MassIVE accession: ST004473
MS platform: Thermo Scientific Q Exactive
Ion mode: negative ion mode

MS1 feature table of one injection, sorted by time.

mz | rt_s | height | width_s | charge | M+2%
94.951 | 913 | 8.7e4 | 9 | - | -
130.135 | 913 | 5.0e4 | 10 | - | -
116.035 | 917 | 5.4e4 | 5 | - | -
130.040 | 918 | 5.9e4 | 24 | - | -
180.041 | 920 | 4.4e4 | 212 | - | -
156.999 | 924 | 9.8e4 | 4 | - | -
121.014 | 926 | 6.4e4 | 23 | - | -
121.031 | 928 | 4.9e4 | 31 | - | -
156.999 | 933 | 1.0e5 | 6 | - | -
114.936 | 933 | 8.1e4 | 238 | - | -
116.032 | 933 | 3.7e4 | 22 | - | -
162.960 | 933 | 1.9e5 | 110 | - | -
95.010 | 933 | 8.2e4 | 21 | - | -
156.999 | 935 | 9.2e4 | 6 | - | -
181.009 | 936 | 3.1e5 | 161 | - | -
246.981 | 936 | 1.2e5 | 111 | - | -
145.971 | 936 | 5.3e4 | 45 | - | -
204.971 | 936 | 2.2e5 | 110 | - | -
140.963 | 936 | 9.4e4 | 13 | - | -
101.981 | 936 | 7.8e4 | 47 | - | -
223.020 | 937 | 1.1e5 | 164 | - | -
188.939 | 937 | 9.4e4 | 111 | - | -
141.071 | 938 | 8.7e4 | 23 | - | -
121.014 | 939 | 5.2e4 | 14 | - | -
270.943 | 939 | 8.1e4 | 107 | - | -
286.974 | 939 | 5.2e4 | 107 | - | -
143.991 | 942 | 1.6e5 | 46 | - | -
228.932 | 942 | 1.1e5 | 108 | - | -
130.040 | 944 | 6.0e4 | 11 | - | -
123.989 | 949 | 5.1e4 | 51 | - | -
106.041 | 951 | 1.8e5 | 2 | - | -
140.964 | 951 | 8.6e4 | 6 | - | -
247.990 | 951 | 3.9e4 | 21 | - | -
94.951 | 951 | 8.3e4 | 6 | - | -
116.035 | 953 | 5.2e4 | 37 | - | -
121.014 | 953 | 4.9e4 | 6 | - | -
313.931 | 956 | 1.4e5 | 73 | - | -
282.958 | 956 | 7.4e4 | 27 | - | -
141.071 | 956 | 7.4e4 | 18 | - | -
237.950 | 956 | 7.3e4 | 17 | - | -
96.976 | 957 | 1.1e5 | 138 | - | -
161.914 | 957 | 7.3e4 | 21 | - | -
278.932 | 957 | 5.0e4 | 21 | - | -
260.976 | 958 | 8.6e4 | 43 | - | -
222.135 | 958 | 3.9e5 | 20 | 1 | -
116.035 | 959 | 6.2e4 | 11 | - | -
200.955 | 960 | 4.7e4 | 28 | - | -
107.036 | 960 | 3.8e4 | 3 | - | -
97.000 | 961 | 1.2e5 | 8 | - | -
147.030 | 961 | 4.7e4 | 38 | - | -
256.950 | 961 | 3.8e4 | 50 | - | -
181.947 | 962 | 7.3e4 | 55 | - | -
121.014 | 962 | 4.1e4 | 5 | - | -
98.972 | 963 | 1.0e5 | 35 | - | -
94.951 | 963 | 8.2e4 | 6 | - | -
88.998 | 963 | 3.7e4 | 42 | - | -
121.014 | 966 | 4.3e4 | 4 | - | -
260.892 | 966 | 4.2e4 | 26 | - | -
122.025 | 966 | 3.9e4 | 24 | - | -
111.009 | 966 | 7.5e4 | 50 | - | -
78.936 | 966 | 7.2e4 | 9 | - | -
95.010 | 969 | 7.6e4 | 5 | - | -
78.981 | 969 | 6.9e4 | 6 | - | -
97.000 | 970 | 2.2e5 | 8 | - | -
130.135 | 970 | 5.6e4 | 18 | - | -
298.932 | 971 | 6.9e4 | 50 | - | -
336.888 | 972 | 1.0e5 | 41 | - | -
396.854 | 972 | 4.6e4 | 41 | - | -
96.939 | 973 | 2.5e5 | 9 | - | -
198.918 | 973 | 1.1e5 | 41 | - | -
94.951 | 973 | 8.4e4 | 4 | - | -
78.937 | 973 | 8.1e4 | 4 | - | -
140.964 | 973 | 6.3e4 | 4 | - | -
88.998 | 973 | 3.7e4 | 24 | - | -
192.023 | 974 | 4.1e4 | 49 | - | -
95.010 | 975 | 7.4e4 | 4 | - | -
238.911 | 975 | 4.4e4 | 46 | - | -
314.906 | 976 | 1.5e5 | 41 | - | -
356.862 | 976 | 7.7e4 | 38 | - | -
159.965 | 977 | 1.5e5 | 43 | - | -
140.964 | 977 | 5.6e4 | 5 | - | -
121.014 | 977 | 5.3e4 | 12 | - | -
94.951 | 977 | 8.0e4 | 5 | - | -
78.937 | 977 | 7.5e4 | 5 | - | -
130.041 | 977 | 5.0e4 | 5 | - | -
278.950 | 977 | 4.5e4 | 35 | - | -
196.904 | 977 | 4.0e4 | 4 | - | -
98.974 | 978 | 1.5e5 | 54 | - | -
116.035 | 978 | 6.3e4 | 8 | - | -
130.135 | 978 | 5.5e4 | 18 | - | -
122.025 | 978 | 3.8e4 | 6 | - | -
434.864 | 978 | 4.7e4 | 32 | - | -
116.112 | 979 | 3.7e4 | 36 | - | -
216.928 | 980 | 4.0e5 | 43 | - | -
236.903 | 980 | 1.9e5 | 35 | - | -
454.839 | 980 | 5.6e4 | 25 | - | -
122.025 | 980 | 3.7e4 | 2 | - | -
130.040 | 981 | 5.7e4 | 13 | - | -
156.999 | 982 | 1.1e5 | 41 | - | -
412.883 | 982 | 5.7e4 | 33 | - | -
292.924 | 983 | 9.7e4 | 33 | - | -
178.884 | 984 | 1.4e5 | 36 | - | -
197.895 | 984 | 1.3e5 | 34 | - | -
174.937 | 984 | 7.4e4 | 28 | - | -
194.901 | 984 | 6.3e4 | 26 | - | -
294.906 | 985 | 4.9e4 | 46 | - | -
98.956 | 985 | 4.4e4 | 39 | - | -
272.924 | 985 | 4.3e4 | 34 | - | -
176.936 | 986 | 3.4e5 | 39 | - | -
156.999 | 986 | 1.1e5 | 4 | - | -
94.951 | 986 | 9.8e4 | 5 | - | -
276.895 | 986 | 9.1e4 | 44 | - | -
314.880 | 986 | 2.2e5 | 32 | - | -
116.035 | 986 | 6.0e4 | 5 | - | -
200.943 | 986 | 4.8e4 | 45 | - | -
274.872 | 987 | 3.3e5 | 33 | - | -
312.891 | 987 | 1.1e5 | 38 | - | -
94.951 | 987 | 9.0e4 | 8 | - | -
141.071 | 987 | 5.6e4 | 8 | - | -
275.872 | 987 | 5.5e4 | 32 | - | -
95.010 | 988 | 9.9e4 | 3 | - | -
78.981 | 988 | 7.9e4 | 3 | - | -
334.880 | 988 | 7.8e4 | 33 | - | -
194.937 | 988 | 5.9e4 | 33 | - | -
130.135 | 988 | 5.0e4 | 8 | - | -
374.847 | 988 | 4.0e4 | 28 | - | -
156.999 | 989 | 1.2e5 | 4 | - | -
96.939 | 991 | 2.6e5 | 13 | - | -
94.951 | 991 | 1.1e5 | 5 | - | -
78.936 | 991 | 8.3e4 | 10 | - | -
175.946 | 991 | 6.8e4 | 38 | - | -
140.963 | 991 | 5.9e4 | 5 | - | -
122.025 | 991 | 3.6e4 | 26 | - | -
352.850 | 991 | 1.0e5 | 32 | - | -
154.940 | 991 | 4.7e4 | 5 | - | -
296.870 | 991 | 4.0e4 | 29 | - | -
99.009 | 991 | 3.8e4 | 62 | - | -
180.038 | 991 | 3.7e4 | 197 | - | -
196.903 | 992 | 6.7e4 | 27 | - | -
95.010 | 993 | 1.1e5 | 5 | - | -
78.981 | 993 | 8.2e4 | 5 | - | -
141.070 | 993 | 5.9e4 | 5 | - | -
176.944 | 993 | 4.1e4 | 41 | - | -
89.051 | 993 | 3.7e4 | 5 | - | -
155.063 | 994 | 4.7e4 | 5 | - | -
116.035 | 995 | 6.2e4 | 14 | - | -
358.887 | 995 | 5.2e4 | 37 | - | -
252.924 | 995 | 3.7e5 | 39 | - | -
96.939 | 996 | 2.4e5 | 3 | - | -
94.951 | 996 | 1.2e5 | 3 | - | -
78.936 | 996 | 7.7e4 | 4 | - | -
130.040 | 996 | 4.9e4 | 7 | - | -
97.000 | 997 | 1.1e5 | 5 | - | -
348.912 | 997 | 7.5e4 | 36 | - | -
140.964 | 997 | 5.9e4 | 7 | - | -
154.940 | 997 | 4.9e4 | 7 | - | -
80.963 | 997 | 4.7e4 | 57 | - | -
270.926 | 997 | 4.6e4 | 33 | - | -
426.890 | 997 | 3.7e4 | 24 | - | -
88.998 | 997 | 3.6e4 | 7 | - | -
235.913 | 997 | 3.6e4 | 35 | - | -
234.914 | 997 | 3.7e5 | 36 | - | -
330.902 | 997 | 1.2e5 | 34 | - | -
270.889 | 997 | 3.8e4 | 32 | - | -
273.883 | 998 | 1.6e5 | 34 | - | -
350.861 | 998 | 1.1e5 | 30 | - | -
198.983 | 998 | 7.0e4 | 43 | - | -
99.047 | 998 | 5.9e4 | 233 | - | -
196.904 | 998 | 5.0e4 | 24 | - | -
274.880 | 998 | 4.9e4 | 32 | - | -
156.936 | 998 | 4.3e4 | 39 | - | -
278.921 | 998 | 3.8e4 | 39 | - | -
192.911 | 998 | 1.4e5 | 40 | - | -
96.939 | 999 | 2.2e5 | 5 | - | -
95.976 | 999 | 8.3e4 | 40 | - | -
96.985 | 999 | 7.1e4 | 36 | - | -
78.937 | 999 | 7.0e4 | 2 | - | -
86.000 | 1001 | 2.2e5 | 110 | - | -
78.981 | 1002 | 7.4e4 | 13 | - | -
94.951 | 1003 | 9.4e4 | 4 | - | -
78.936 | 1003 | 5.4e4 | 8 | - | -
155.065 | 1004 | 4.6e4 | 15 | - | -
173.104 | 1004 | 4.2e4 | 45 | - | -
137.028 | 1004 | 4.1e4 | 49 | - | -
157.976 | 1004 | 3.6e4 | 10 | - | -
156.998 | 1005 | 1.4e5 | 17 | - | -
95.010 | 1005 | 1.2e5 | 13 | - | -
192.957 | 1005 | 6.5e4 | 3 | - | -
141.071 | 1005 | 6.5e4 | 13 | - | -
155.064 | 1005 | 5.3e4 | 12 | - | -
130.135 | 1005 | 5.1e4 | 13 | - | -
89.051 | 1005 | 3.6e4 | 25 | - | -
156.005 | 1005 | 1.0e5 | 69 | - | -
313.931 | 1005 | 7.6e4 | 4 | - | -
352.862 | 1005 | 4.2e4 | 7 | - | -
156.001 | 1006 | 2.5e5 | 202 | - | -
278.001 | 1006 | 7.3e4 | 5 | - | -
95.980 | 1007 | 4.2e5 | 200 | - | -
146.966 | 1007 | 3.4e5 | 5 | - | -
145.098 | 1007 | 5.5e4 | 41 | - | -
